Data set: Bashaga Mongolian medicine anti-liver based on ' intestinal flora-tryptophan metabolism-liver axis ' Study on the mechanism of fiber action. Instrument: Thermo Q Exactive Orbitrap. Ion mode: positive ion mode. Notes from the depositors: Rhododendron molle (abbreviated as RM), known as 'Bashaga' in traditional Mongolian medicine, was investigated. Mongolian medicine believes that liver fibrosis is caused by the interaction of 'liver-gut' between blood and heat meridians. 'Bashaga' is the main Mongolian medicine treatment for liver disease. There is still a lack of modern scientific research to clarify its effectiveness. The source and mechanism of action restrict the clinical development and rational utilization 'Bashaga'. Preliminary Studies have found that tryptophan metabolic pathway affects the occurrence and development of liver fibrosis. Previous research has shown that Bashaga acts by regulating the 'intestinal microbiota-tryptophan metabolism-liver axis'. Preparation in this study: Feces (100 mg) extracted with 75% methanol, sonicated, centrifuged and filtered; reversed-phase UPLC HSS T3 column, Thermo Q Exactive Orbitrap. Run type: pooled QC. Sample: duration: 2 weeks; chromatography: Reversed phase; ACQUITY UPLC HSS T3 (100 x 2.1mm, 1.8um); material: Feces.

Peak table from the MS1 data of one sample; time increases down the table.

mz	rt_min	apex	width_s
333.2062	3.74	1.0e6	49
335.2220	3.74	9.5e5	32
321.2426	3.74	8.6e5	50
602.2234	3.74	7.9e5	11
419.2913	3.74	7.7e5	22
541.3493	3.74	7.7e5	9
411.2361	3.74	7.4e5	26
221.1176	3.74	6.9e5	11
297.1124	3.74	6.9e5	9
323.2584	3.74	6.5e5	30
467.2763	3.74	6.3e5	15
181.0861	3.74	5.7e5	19
363.1800	3.74	5.6e5	15
457.3317	3.74	5.6e5	17
323.1854	3.74	5.4e5	36
399.1431	3.74	5.2e5	13
305.2477	3.74	5.0e5	32
567.1864	3.74	4.9e5	13
267.1957	3.74	4.9e5	45
321.1696	3.74	4.8e5	9
607.3130	3.74	4.2e5	9
421.2586	3.74	3.9e5	30
430.2262	3.74	3.8e5	17
405.1913	3.74	3.6e5	19
433.2207	3.74	3.4e5	35
393.2268	3.74	3.3e5	26
487.3051	3.74	3.3e5	24
505.3155	3.74	3.0e5	32
477.3212	3.74	3.0e5	32
114.0738	3.74	3.0e5	30
375.2169	3.74	2.8e5	36
309.1696	3.74	2.6e5	13
401.2324	3.74	2.5e5	54
439.2847	3.74	2.4e5	41
319.1908	3.74	2.3e5	28
489.2848	3.74	1.8e5	17
405.2640	3.78	1.6e6	22
255.0654	3.78	6.5e5	11
346.1649	3.78	4.6e5	9
391.2101	3.78	4.0e5	19
